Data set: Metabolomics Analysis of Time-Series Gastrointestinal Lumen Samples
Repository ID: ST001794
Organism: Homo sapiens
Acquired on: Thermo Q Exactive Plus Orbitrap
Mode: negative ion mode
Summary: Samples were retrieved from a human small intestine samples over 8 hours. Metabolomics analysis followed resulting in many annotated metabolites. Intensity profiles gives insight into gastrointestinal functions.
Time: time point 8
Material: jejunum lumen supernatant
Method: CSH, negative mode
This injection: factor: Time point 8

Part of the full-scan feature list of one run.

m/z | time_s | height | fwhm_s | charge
176.948 | 119 | 4.6e5 | 8 | -
407.255 | 119 | 2.5e5 | 2 | -
163.111 | 119 | 2.5e5 | 6 | -
214.080 | 119 | 1.0e6 | 3 | -
369.239 | 119 | 4.5e5 | 8 | -
431.299 | 119 | 4.1e5 | 3 | -
155.000 | 119 | 3.3e5 | 14 | -
157.122 | 119 | 2.9e5 | 7 | -
461.289 | 120 | 3.1e5 | 2 | -
178.943 | 120 | 1.4e5 | 3 | -
582.376 | 120 | 6.5e5 | 3 | 1
116.927 | 120 | 1.6e5 | 5 | -
368.245 | 121 | 2.4e5 | 6 | -
577.357 | 121 | 2.0e5 | 3 | -
288.908 | 121 | 1.8e5 | 3 | -
553.313 | 121 | 1.8e5 | 2 | -
469.264 | 121 | 1.5e5 | 3 | -
438.293 | 121 | 1.4e5 | 2 | -
256.235 | 121 | 1.4e5 | 3 | -
374.893 | 121 | 1.3e5 | 3 | -
213.021 | 121 | 1.2e5 | 5 | -
232.923 | 121 | 1.0e6 | 5 | -
212.058 | 121 | 6.1e5 | 22 | -
210.930 | 121 | 4.9e5 | 4 | -
232.978 | 121 | 3.4e5 | 4 | -
212.926 | 121 | 2.6e5 | 5 | -
155.945 | 121 | 2.3e5 | 5 | -
211.226 | 121 | 1.9e5 | 4 | -
727.344 | 121 | 1.7e5 | 3 | -
233.923 | 121 | 1.5e5 | 3 | -
171.101 | 121 | 1.3e5 | 3 | -
208.933 | 122 | 8.8e5 | 5 | -
691.367 | 122 | 3.3e5 | 4 | 1
286.911 | 122 | 3.2e5 | 4 | -
234.920 | 122 | 2.7e5 | 5 | -
142.977 | 122 | 2.6e5 | 5 | -
202.944 | 122 | 1.8e5 | 4 | -
310.901 | 122 | 1.8e5 | 4 | -
124.967 | 122 | 1.7e5 | 4 | -
209.933 | 122 | 1.3e5 | 2 | -
212.016 | 122 | 1.3e6 | 3 | 1
335.076 | 122 | 4.5e5 | 5 | -
173.956 | 122 | 3.8e5 | 4 | -
212.055 | 122 | 3.2e5 | 6 | -
215.003 | 122 | 2.4e5 | 5 | -
569.415 | 122 | 1.7e5 | 3 | -
198.058 | 122 | 1.6e5 | 7 | -
116.971 | 122 | 1.4e5 | 4 | -
292.890 | 122 | 2.1e5 | 4 | -
135.034 | 122 | 1.9e5 | 7 | -
210.058 | 122 | 1.6e5 | 4 | -
414.885 | 122 | 1.5e5 | 4 | -
314.926 | 123 | 2.6e5 | 5 | -
156.996 | 123 | 1.5e5 | 3 | -
480.308 | 123 | 8.7e5 | 3 | 1
401.266 | 123 | 5.2e5 | 1 | -
419.277 | 123 | 4.8e5 | 4 | -
463.326 | 123 | 3.0e5 | 5 | -
254.960 | 123 | 2.6e5 | 8 | -
166.031 | 123 | 2.2e5 | 5 | -
393.293 | 123 | 1.7e5 | 1 | -
202.986 | 123 | 1.3e5 | 4 | -
358.150 | 124 | 4.3e5 | 5 | -
396.929 | 124 | 2.8e5 | 2 | -
505.372 | 124 | 2.4e5 | 2 | -
304.207 | 124 | 2.8e5 | 5 | -
148.111 | 124 | 1.3e5 | 3 | -
715.530 | 125 | 5.7e5 | 3 | 1
126.999 | 126 | 5.0e5 | 3 | -
557.453 | 126 | 2.4e5 | 2 | -
391.231 | 126 | 1.3e5 | 4 | -
304.212 | 126 | 5.8e5 | 2 | -
431.237 | 126 | 3.9e5 | 3 | -
335.219 | 126 | 7.0e5 | 2 | -
599.505 | 126 | 2.1e5 | 3 | -
301.216 | 127 | 1.1e6 | 5 | -
212.134 | 127 | 6.9e5 | 2 | -
423.273 | 127 | 6.2e5 | 2 | -
139.005 | 128 | 4.4e5 | 5 | -
212.926 | 128 | 2.6e5 | 3 | -
176.948 | 128 | 3.8e5 | 4 | -
314.926 | 128 | 3.2e5 | 4 | -
441.196 | 128 | 1.8e5 | 3 | -
174.952 | 128 | 7.2e5 | 4 | -
173.956 | 128 | 3.8e5 | 3 | -
335.076 | 128 | 3.4e5 | 3 | -
396.929 | 128 | 1.7e5 | 3 | -
210.058 | 128 | 1.7e5 | 5 | -
310.901 | 128 | 1.5e5 | 4 | -
143.106 | 128 | 1.4e5 | 3 | -
118.028 | 128 | 1.3e5 | 4 | -
232.923 | 129 | 9.2e5 | 3 | -
208.933 | 129 | 7.5e5 | 3 | -
210.930 | 129 | 3.9e5 | 3 | -
691.367 | 129 | 3.1e5 | 3 | -
286.911 | 129 | 2.9e5 | 2 | -
232.978 | 129 | 2.8e5 | 3 | -
142.977 | 129 | 2.7e5 | 3 | -
234.919 | 129 | 2.1e5 | 3 | -
124.967 | 129 | 1.6e5 | 3 | -
213.134 | 129 | 1.4e5 | 13 | -
233.923 | 129 | 1.3e5 | 3 | -
367.242 | 129 | 1.3e6 | 14 | -
369.239 | 129 | 5.3e5 | 6 | -
215.003 | 129 | 2.3e5 | 3 | -
202.944 | 129 | 2.2e5 | 2 | -
156.942 | 129 | 2.1e5 | 3 | -
292.890 | 129 | 1.7e5 | 2 | -
469.264 | 129 | 1.6e5 | 2 | -
148.111 | 129 | 1.4e5 | 4 | -
202.986 | 129 | 1.3e5 | 4 | -
166.031 | 130 | 1.9e5 | 10 | -
302.219 | 130 | 1.7e5 | 5 | -
215.008 | 130 | 1.4e5 | 3 | -
331.266 | 130 | 8.2e5 | 12 | 1
212.089 | 130 | 7.6e5 | 21 | -
558.331 | 130 | 3.1e5 | 4 | -
212.095 | 130 | 2.2e5 | 3 | -
213.021 | 130 | 1.4e5 | 6 | -
212.055 | 131 | 3.1e5 | 7 | -
184.042 | 131 | 3.0e5 | 20 | -
419.277 | 131 | 2.5e5 | 4 | -
621.508 | 131 | 2.0e5 | 2 | -
393.283 | 131 | 1.7e5 | 2 | -
378.274 | 131 | 1.6e5 | 2 | -
358.150 | 131 | 3.7e5 | 5 | -
234.974 | 131 | 3.6e5 | 6 | -
205.158 | 131 | 3.5e5 | 12 | -
157.122 | 131 | 3.3e5 | 6 | -
633.507 | 131 | 2.3e5 | 4 | -
508.337 | 132 | 8.5e5 | 2 | -
293.175 | 132 | 5.7e5 | 6 | -
664.379 | 132 | 5.5e5 | 3 | 1
561.377 | 132 | 3.6e5 | 3 | -
145.594 | 132 | 2.9e5 | 2 | -
281.238 | 132 | 2.9e5 | 4 | -
650.362 | 132 | 2.5e5 | 3 | -
311.167 | 132 | 2.4e5 | 8 | -
584.355 | 132 | 2.2e5 | 3 | -
145.597 | 132 | 1.4e5 | 3 | -
714.533 | 132 | 4.1e5 | 3 | -
463.326 | 132 | 4.0e5 | 3 | -
142.019 | 132 | 3.6e5 | 2 | -
464.296 | 132 | 1.6e5 | 5 | -
298.129 | 132 | 1.2e5 | 3 | -
141.000 | 132 | 7.8e5 | 14 | -
505.373 | 132 | 2.4e5 | 5 | -
171.137 | 132 | 1.7e5 | 7 | -
281.247 | 133 | 5.4e5 | 4 | -
127.000 | 133 | 3.5e5 | 11 | -
279.224 | 133 | 1.8e5 | 6 | -
120.079 | 133 | 1.5e5 | 3 | -
659.523 | 133 | 1.4e6 | 3 | 1
463.292 | 133 | 1.1e6 | 4 | -
387.250 | 133 | 4.9e5 | 3 | -
473.321 | 133 | 3.5e5 | 3 | -
304.208 | 133 | 3.3e5 | 3 | -
377.271 | 134 | 9.5e5 | 6 | -
139.005 | 134 | 5.4e5 | 4 | -
406.321 | 134 | 3.4e5 | 3 | -
393.248 | 134 | 3.1e5 | 5 | -
120.077 | 134 | 3.1e5 | 4 | -
562.311 | 134 | 9.3e5 | 4 | 1
158.974 | 134 | 8.9e5 | 9 | -
403.230 | 134 | 6.3e5 | 2 | -
244.063 | 134 | 2.6e5 | 20 | -
283.263 | 134 | 5.3e5 | 10 | -
368.245 | 134 | 4.2e5 | 5 | -
548.295 | 134 | 1.8e5 | 3 | -
644.313 | 135 | 2.0e5 | 2 | -
163.111 | 135 | 2.0e5 | 11 | -
212.096 | 135 | 1.6e5 | 3 | -
218.005 | 135 | 1.6e5 | 2 | -
137.026 | 135 | 4.3e5 | 6 | -
213.019 | 135 | 1.6e5 | 4 | -
124.967 | 135 | 1.5e5 | 4 | -
142.977 | 136 | 2.2e5 | 3 | -
143.106 | 136 | 1.5e5 | 5 | -
232.978 | 136 | 3.2e5 | 5 | -
212.926 | 136 | 2.4e5 | 3 | -
211.226 | 136 | 2.0e5 | 3 | -
202.944 | 136 | 1.7e5 | 2 | -
220.019 | 136 | 1.4e5 | 3 | -
374.893 | 136 | 1.4e5 | 3 | -
232.923 | 137 | 9.8e5 | 4 | -
208.933 | 137 | 9.2e5 | 4 | -
174.952 | 137 | 6.9e5 | 5 | -
210.930 | 137 | 4.3e5 | 4 | -
286.911 | 137 | 3.8e5 | 3 | -
173.956 | 137 | 3.5e5 | 4 | -
215.003 | 137 | 3.4e5 | 3 | -
212.055 | 137 | 3.2e5 | 4 | -
155.945 | 137 | 2.5e5 | 5 | -
314.926 | 137 | 2.4e5 | 3 | -
234.919 | 137 | 2.3e5 | 4 | -
310.901 | 137 | 2.2e5 | 3 | -
292.890 | 137 | 1.9e5 | 3 | -
288.907 | 137 | 1.8e5 | 2 | -
396.929 | 137 | 1.8e5 | 3 | -
469.264 | 137 | 1.6e5 | 2 | -
